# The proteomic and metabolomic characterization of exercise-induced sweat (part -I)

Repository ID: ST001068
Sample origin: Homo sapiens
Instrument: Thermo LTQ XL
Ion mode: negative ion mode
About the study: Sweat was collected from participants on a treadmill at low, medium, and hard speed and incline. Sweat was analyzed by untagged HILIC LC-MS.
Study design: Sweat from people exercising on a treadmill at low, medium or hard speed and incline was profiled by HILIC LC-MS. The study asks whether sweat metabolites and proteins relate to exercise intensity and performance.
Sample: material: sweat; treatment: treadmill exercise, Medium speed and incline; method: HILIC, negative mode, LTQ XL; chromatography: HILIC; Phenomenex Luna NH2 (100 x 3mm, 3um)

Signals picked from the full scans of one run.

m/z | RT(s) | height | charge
107.045 | 568 | 1.6e4 | -
128.053 | 624 | 1.6e4 | -
115.041 | 638 | 1.4e4 | -
135.030 | 679 | 1.5e4 | -
128.053 | 687 | 1.6e4 | -
122.037 | 704 | 1.6e4 | -
107.026 | 725 | 1.6e4 | -
102.957 | 750 | 1.4e4 | -
137.009 | 1148 | 1.6e4 | -
